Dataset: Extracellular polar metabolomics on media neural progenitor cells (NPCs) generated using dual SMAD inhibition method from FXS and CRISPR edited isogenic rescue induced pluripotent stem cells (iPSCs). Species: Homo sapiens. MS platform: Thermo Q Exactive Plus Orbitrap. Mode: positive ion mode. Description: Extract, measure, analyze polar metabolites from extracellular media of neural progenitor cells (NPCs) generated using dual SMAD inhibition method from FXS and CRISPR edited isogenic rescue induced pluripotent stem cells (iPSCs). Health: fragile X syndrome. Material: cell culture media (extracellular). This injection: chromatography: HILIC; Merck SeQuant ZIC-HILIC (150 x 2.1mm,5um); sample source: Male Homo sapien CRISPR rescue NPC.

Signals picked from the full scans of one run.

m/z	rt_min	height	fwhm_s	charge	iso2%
268.118	6.50	3.6e5	73	-	-
73.077	6.50	3.5e5	57	-	-
223.074	6.50	3.5e5	13	-	-
72.083	6.50	2.2e5	10	-	-
314.138	6.50	2.1e5	11	-	-
238.086	6.50	2.0e5	13	-	-
196.097	6.50	1.9e5	46	-	-
278.123	6.50	1.7e5	17	-	-
206.128	6.50	1.4e5	71	-	-
268.084	6.50	1.4e5	31	-	-
324.130	6.50	1.4e5	67	-	-
111.064	6.50	1.3e5	16	-	-
221.128	6.50	1.3e5	34	-	-
177.066	6.50	1.2e5	23	-	-
260.112	6.50	1.2e5	14	-	-
215.094	6.50	1.1e5	24	-	-
268.127	6.50	1.0e5	26	-	-
287.123	6.50	1.0e5	11	-	-
118.090	6.52	4.0e5	16	-	-
191.081	6.52	2.7e5	101	-	-
167.154	6.52	2.2e5	163	-	-
160.108	6.52	1.9e5	11	-	-
222.108	6.52	1.9e5	14	-	-
204.113	6.52	1.3e5	37	-	-
131.081	6.52	1.2e5	44	-	-
261.122	6.52	1.1e5	16	-	-
228.134	6.52	1.0e5	30	-	-
278.247	6.52	1.0e5	44	-	-
189.113	6.52	8.9e4	10	-	-
264.191	6.52	8.9e4	27	-	-
293.170	6.55	2.1e5	16	-	-
137.107	6.55	1.8e5	55	-	-
137.071	6.57	3.6e5	18	-	-
179.081	6.57	2.9e5	119	-	-
135.092	6.57	2.6e5	75	-	-
182.117	6.57	1.7e5	23	-	-
172.144	6.57	1.6e5	43	-	-
220.108	6.57	1.3e5	73	-	-
163.123	6.57	1.2e5	9	-	-
108.068	6.57	1.1e5	10	-	-
236.139	6.57	9.9e4	16	-	-
88.095	6.57	9.1e4	17	-	-
128.082	6.57	8.9e4	10	-	-
127.058	6.59	4.0e5	180	-	-
130.123	6.59	2.3e5	53	-	-
316.189	6.59	1.4e5	54	-	-
132.149	6.62	1.8e5	46	-	-
222.076	6.62	1.7e5	60	-	-
193.154	6.62	1.5e5	87	-	-
189.159	6.62	1.2e5	31	-	-
169.133	6.62	1.0e5	64	-	-
237.196	6.62	1.0e5	13	-	-
212.212	6.62	9.4e4	17	-	-
118.134	6.62	9.0e4	9	-	-
116.064	6.64	4.9e5	16	-	-
186.123	6.64	3.8e5	107	-	-
116.110	6.64	3.1e5	9	-	-
182.092	6.64	2.3e5	26	-	-
121.076	6.64	2.1e5	75	-	-
230.140	6.64	1.9e5	51	-	-
159.149	6.64	1.8e5	97	-	-
158.117	6.64	1.3e5	31	-	-
196.108	6.64	9.1e4	11	-	-
139.106	6.66	4.4e5	18	-	-
160.034	6.66	3.9e5	13	-	-
138.055	6.66	2.0e5	84	-	-
232.040	6.66	2.0e5	61	-	-
235.107	6.66	1.9e5	101	-	-
165.066	6.66	1.7e5	24	-	-
194.092	6.66	1.6e5	97	-	-
216.123	6.66	1.5e5	23	-	-
166.134	6.66	1.4e5	38	-	-
218.128	6.66	1.4e5	40	-	-
161.128	6.66	1.3e5	54	-	-
211.144	6.66	1.3e5	28	-	-
112.039	6.66	1.3e5	44	-	-
208.133	6.66	1.2e5	10	-	-
270.097	6.66	9.7e4	21	-	-
154.086	6.69	4.0e5	82	-	-
155.118	6.69	3.3e5	100	-	-
198.112	6.69	3.2e5	21	-	-
126.091	6.69	3.0e5	23	-	-
182.129	6.69	2.9e5	92	-	-
251.054	6.69	2.8e5	27	-	-
252.048	6.69	2.6e5	26	-	-
224.091	6.69	2.3e5	27	-	-
339.373	6.69	2.0e5	68	-	-
165.113	6.69	1.8e5	65	-	-
168.102	6.69	1.7e5	54	-	-
283.131	6.69	1.6e5	9	-	-
162.091	6.69	1.6e5	17	-	-
187.086	6.69	1.3e5	55	-	-
279.159	6.69	1.2e5	23	-	-
232.108	6.69	1.1e5	14	-	-
214.099	6.71	2.0e5	71	-	-
71.063	6.71	1.1e5	9	-	-
327.158	6.74	3.0e5	11	-	-
208.097	6.74	2.6e5	33	-	-
368.166	6.74	1.9e5	6	-	-
158.096	6.74	1.8e5	136	-	-
219.097	6.74	1.4e5	13	-	-
209.128	6.74	1.2e5	48	-	-
202.126	6.74	1.0e5	10	-	-
116.084	6.76	5.0e5	17	-	-
116.078	6.76	4.8e5	14	-	-
116.080	6.76	4.7e5	14	-	-
116.111	6.76	4.4e5	13	-	-
116.059	6.76	3.8e5	14	-	-
194.048	6.76	3.4e5	13	-	-
344.133	6.76	1.6e5	14	-	-
434.176	6.76	1.6e5	10	-	-
105.122	6.76	1.4e5	65	-	-
277.199	6.76	1.1e5	11	-	-
103.055	6.76	1.0e5	17	-	-
208.144	6.78	2.8e5	105	-	-
255.155	6.78	2.7e5	37	-	-
195.122	6.78	2.5e5	100	-	-
225.144	6.78	2.4e5	20	-	-
79.042	6.78	2.3e5	36	-	-
142.097	6.78	2.3e5	85	-	-
191.186	6.78	1.9e5	50	-	-
290.102	6.78	1.6e5	20	-	-
268.186	6.78	1.5e5	24	-	-
264.191	6.78	1.5e5	40	-	-
239.160	6.78	1.5e5	47	-	-
116.061	6.78	1.5e5	18	-	-
280.186	6.78	1.5e5	28	-	-
176.070	6.78	1.4e5	60	-	-
223.144	6.78	1.3e5	17	-	-
271.128	6.78	1.1e5	18	-	-
445.164	6.78	1.1e5	7	-	-
195.076	6.78	1.0e5	17	-	-
125.107	6.81	2.4e5	98	-	-
164.070	6.81	2.3e5	37	-	-
178.086	6.81	2.0e5	97	-	-
236.072	6.81	1.8e5	18	-	-
175.119	6.81	1.6e5	37	-	-
198.089	6.81	1.2e5	10	-	-
191.118	6.81	1.2e5	14	-	-
190.122	6.81	1.1e5	14	-	-
315.017	6.81	1.1e5	16	-	-
186.112	6.81	9.4e4	21	-	-
234.112	6.81	8.6e4	14	-	-
138.091	6.83	4.6e5	11	-	-
246.112	6.83	3.8e5	20	-	-
235.080	6.83	2.5e5	24	-	-
210.123	6.83	2.4e5	20	-	-
207.113	6.83	2.4e5	13	-	-
150.091	6.83	1.8e5	74	-	-
118.082	6.83	1.6e5	10	-	-
244.096	6.83	1.4e5	27	-	-
108.081	6.83	1.2e5	7	-	-
180.087	6.83	1.2e5	9	-	-
242.284	6.83	1.0e5	21	-	-
437.132	6.83	9.0e4	9	-	-
97.029	6.83	8.7e4	24	-	-
121.065	6.85	4.7e5	18	-	-
268.092	6.85	3.2e5	9	-	-
168.113	6.85	2.2e5	24	-	-
83.050	6.85	1.6e5	63	-	-
248.112	6.85	1.5e5	10	-	-
158.040	6.85	1.5e5	48	-	-
286.104	6.85	1.2e5	11	-	-
200.139	6.85	1.1e5	26	-	-
228.101	6.88	3.9e5	18	-	-
136.067	6.88	1.4e5	9	-	-
260.058	6.88	1.4e5	10	-	-
277.082	6.88	1.2e5	13	-	-
115.095	6.88	8.9e4	13	-	-
179.154	6.90	2.6e5	30	-	-
223.165	6.90	2.1e5	88	-	-
180.078	6.90	1.6e5	17	-	-
238.118	6.90	1.1e5	10	-	-
174.076	6.90	1.1e5	10	-	-
204.178	6.90	9.3e4	10	-	-
114.103	6.93	4.4e5	77	-	-
178.133	6.93	2.1e5	44	-	-
192.102	6.93	1.6e5	74	-	-
274.107	6.93	1.3e5	11	-	-
122.077	6.93	1.2e5	14	-	-
131.162	6.93	1.1e5	70	-	-
164.107	6.93	1.0e5	9	-	-
184.144	6.93	1.0e5	37	-	-
144.138	6.93	1.0e5	50	-	-
112.112	6.93	1.0e5	45	-	-
238.155	6.93	7.2e4	16	-	-
255.101	6.95	2.0e5	16	-	-
184.181	6.95	2.0e5	46	-	-
294.202	6.95	1.6e5	48	-	-
105.074	6.95	1.4e5	30	-	-
200.184	6.95	1.1e5	6	-	-
137.082	6.95	1.1e5	18	-	-
219.134	6.95	1.0e5	18	-	-
204.102	6.95	8.5e4	10	-	-
88.095	6.95	8.3e4	7	-	-
197.128	6.97	4.1e5	43	-	-
183.113	6.97	4.0e5	97	-	-
229.154	6.97	1.9e5	14	-	-
360.179	6.97	1.6e5	11	-	-
177.095	6.97	8.3e4	20	-	-
85.076	7.00	3.5e5	136	-	-
118.091	7.00	1.8e5	18	-	-
259.128	7.00	1.2e5	54	-	-
218.081	7.00	1.1e5	34	-	-
203.081	7.00	1.0e5	54	-	-
236.139	7.00	9.8e4	17	-	-
234.123	7.00	9.0e4	20	-	-
146.128	7.00	8.4e4	14	-	-
270.097	7.00	7.4e4	10	-	-
106.106	7.02	4.0e5	77	-	-
132.149	7.02	1.8e5	20	-	-
145.069	7.02	1.1e5	28	-	-
202.155	7.02	8.5e4	7	-	-
89.079	7.04	5.2e5	82	-	-
136.056	7.04	1.5e5	13	-	-
253.118	7.04	1.2e5	48	-	-
189.113	7.04	1.0e5	17	-	-
162.142	7.04	9.6e4	9	-	-
252.191	7.04	9.1e4	26	-	-
189.160	7.04	8.9e4	21	-	-
158.165	7.04	7.5e4	9	-	-
112.095	7.07	1.1e5	10	-	-
178.097	7.07	1.0e5	38	-	-
156.991	7.07	9.9e4	14	-	-
279.159	7.09	1.9e5	7	-	-
232.108	7.09	8.8e4	36	-	-
123.078	7.09	8.1e4	11	-	-
103.039	7.11	3.2e5	13	-	-
249.108	7.11	3.2e5	14	-	-
128.953	7.11	2.4e5	14	-	-
119.118	7.11	1.4e5	87	-	-
82.014	7.11	1.3e5	37	-	-
248.077	7.11	1.2e5	58	-	-
176.082	7.11	8.0e4	20	-	-
164.067	7.14	4.2e5	54	-	-
166.052	7.14	3.5e5	7	-	-
76.076	7.14	1.9e5	94	-	-
148.042	7.14	1.9e5	14	-	-
268.084	7.14	1.8e5	14	-	-
141.051	7.14	1.5e5	38	-	-
148.087	7.14	1.3e5	92	-	-
287.123	7.14	1.3e5	17	-	-
85.029	7.14	9.5e4	14	-	-
160.062	7.14	9.2e4	16	-	-
268.186	7.14	9.2e4	10	-	-
165.102	7.16	5.1e5	46	-	-
146.165	7.16	4.9e5	84	-	-
137.071	7.16	3.8e5	24	-	-
200.068	7.16	3.8e5	16	-	-
167.118	7.16	2.4e5	43	-	-
162.180	7.16	2.0e5	13	-	-
166.134	7.16	1.7e5	40	-	-
142.106	7.16	1.5e5	92	-	-
87.044	7.16	1.4e5	30	-	-
190.086	7.16	1.3e5	41	-	-
156.102	7.16	1.3e5	73	-	-
183.160	7.16	1.2e5	28	-	-
280.186	7.16	1.0e5	7	-	-
212.212	7.16	1.0e5	37	-	-
192.138	7.16	9.4e4	6	-	-
127.050	7.16	9.0e4	18	-	-
166.046	7.16	8.1e4	6	-	-
128.118	7.19	4.8e5	83	-	-
152.070	7.19	3.8e5	111	-	-
144.102	7.19	3.5e5	51	-	-
160.133	7.19	2.9e5	14	-	-
175.086	7.19	2.8e5	23	-	-
140.082	7.19	2.2e5	97	-	-
222.112	7.19	2.1e5	92	-	-
185.128	7.19	2.0e5	95	-	-
118.091	7.19	1.7e5	38	-	-
224.112	7.19	1.5e5	16	-	-
219.112	7.19	1.5e5	94	-	-
122.060	7.19	1.4e5	64	-	-
143.039	7.19	1.4e5	82	-	-
187.086	7.19	1.3e5	9	-	-
115.095	7.19	1.2e5	37	-	-
111.064	7.19	1.2e5	33	-	-
200.184	7.19	1.1e5	28	-	-
140.126	7.19	1.0e5	37	-	-
227.139	7.19	9.8e4	50	-	-
195.076	7.19	9.7e4	9	-	-
174.103	7.19	9.2e4	11	-	-
122.096	7.19	8.4e4	24	-	-
116.107	7.21	2.6e5	46	-	-
188.035	7.21	2.0e5	10	-	-
182.165	7.21	1.3e5	111	-	-
192.088	7.21	8.4e4	14	-	-
235.080	7.21	8.3e4	10	-	-
147.022	7.23	1.7e5	13	-	-
118.082	7.23	1.6e5	10	-	-
274.091	7.23	1.5e5	16	-	-
253.147	7.23	9.3e4	28	-	-
97.992	7.26	3.4e5	82	-	-
137.071	7.26	3.2e5	16	-	-
140.070	7.26	3.0e5	20	-	-
247.128	7.26	1.8e5	16	-	-
177.095	7.26	1.1e5	31	-	-
249.123	7.26	1.1e5	9	-	-
191.117	7.26	9.7e4	9	-	-
135.055	7.26	9.1e4	14	-	-
128.082	7.26	8.8e4	23	-	-
261.123	7.26	6.2e4	6	-	-
149.027	7.28	2.3e5	13	-	-
340.099	7.28	2.0e5	11	-	-
136.067	7.28	1.7e5	20	-	-
208.108	7.28	1.4e5	88	-	-
220.097	7.28	1.3e5	60	-	-
167.093	7.28	1.2e5	14	-	-
112.039	7.28	1.1e5	58	-	-
155.154	7.28	1.1e5	57	-	-
283.175	7.28	8.3e4	16	-	-
284.196	7.30	2.0e5	21	-	-
175.108	7.30	9.9e4	30	-	-
164.082	7.30	8.3e4	11	-	-
114.078	7.30	7.9e4	17	-	-
150.112	7.30	7.7e4	16	-	-
161.165	7.33	4.3e5	37	-	-
195.106	7.33	2.5e5	53	-	-
228.123	7.33	1.2e5	26	-	-
300.201	7.33	7.0e4	7	-	-
118.082	7.35	1.8e5	19	-	-
428.275	7.35	1.4e5	37	-	-
118.083	7.35	1.2e5	11	-	-
118.065	7.35	1.1e5	28	-	-
206.092	7.35	8.0e4	19	-	-
212.084	7.38	1.7e5	10	-	-
141.006	7.38	1.4e5	23	-	-
165.066	7.38	1.2e5	31	-	-
152.082	7.38	1.1e5	10	-	-
145.076	7.38	1.0e5	14	-	-
242.284	7.38	1.0e5	11	-	-
268.080	7.38	9.1e4	20	-	-
131.081	7.38	8.8e4	44	-	-
212.109	7.38	7.2e4	10	-	-
204.123	7.40	1.7e5	37	-	-
277.199	7.40	1.5e5	27	-	-
284.163	7.40	1.4e5	13	-	-
181.060	7.40	1.1e5	17	-	-
160.061	7.40	9.8e4	26	-	-
236.139	7.40	9.7e4	11	-	-
435.165	7.40	9.4e4	19	-	-
204.113	7.40	8.5e4	10	-	-
72.045	7.40	8.5e4	16	-	-
186.160	7.40	8.5e4	27	-	-
275.159	7.40	7.8e4	11	-	-
149.082	7.40	6.9e4	11	-	-
158.154	7.42	5.0e5	28	-	-
240.109	7.42	4.3e5	23	-	-
168.076	7.42	3.0e5	11	-	-
187.086	7.42	1.1e5	13	-	-
125.082	7.42	1.1e5	28	-	-
82.066	7.42	8.3e4	16	-	-
297.111	7.42	7.8e4	10	-	-
158.100	7.42	7.4e4	13	-	-
479.191	7.45	2.9e5	11	-	-
506.202	7.45	2.2e5	16	-	-
201.087	7.47	7.4e4	13	-	-
268.092	7.49	3.9e5	41	-	-
212.084	7.49	2.1e5	19	-	-
264.108	7.49	1.4e5	17	-	-
185.165	7.49	8.6e4	13	-	-
249.123	7.49	8.6e4	16	-	-
147.065	7.49	8.0e4	9	-	-
304.086	7.49	6.3e4	6	-	-
450.047	7.54	1.3e5	7	-	-
389.056	7.54	9.8e4	7	-	-
495.062	7.54	8.9e4	6	-	-
137.046	7.57	5.1e5	41	-	-
338.049	7.57	5.0e5	10	-	-
340.046	7.57	4.4e5	10	-	-
711.069	7.57	4.3e5	10	-	-
446.053	7.57	4.2e5	10	-	-
499.056	7.57	3.7e5	10	-	-
444.056	7.57	3.3e5	11	-	-
501.053	7.57	3.1e5	10	-	-
497.059	7.57	3.1e5	10	-	-
336.052	7.57	2.6e5	10	-	-
448.050	7.57	2.6e5	10	-	-
717.059	7.57	2.5e5	10	-	-
177.043	7.57	2.5e5	10	-	-
709.072	7.57	2.5e5	10	-	-
285.046	7.57	2.3e5	10	-	-
391.053	7.57	1.6e5	9	-	-
283.049	7.57	1.6e5	10	-	-
287.044	7.57	1.6e5	9	-	-
442.059	7.57	1.4e5	7	-	-
393.050	7.57	1.4e5	9	-	-
342.044	7.57	1.3e5	7	-	-
503.050	7.57	1.2e5	11	-	-
395.046	7.57	1.1e5	9	-	-
160.076	7.57	9.2e4	14	-	-
156.984	7.59	4.0e5	21	-	-
91.055	7.59	3.2e5	16	-	-
179.040	7.59	2.8e5	10	-	-
213.094	7.59	1.7e5	24	-	-
158.981	7.59	1.4e5	17	-	-
215.094	7.59	1.2e5	24	-	-
297.159	7.59	9.8e4	17	-	-
200.007	7.59	9.7e4	14	-	-
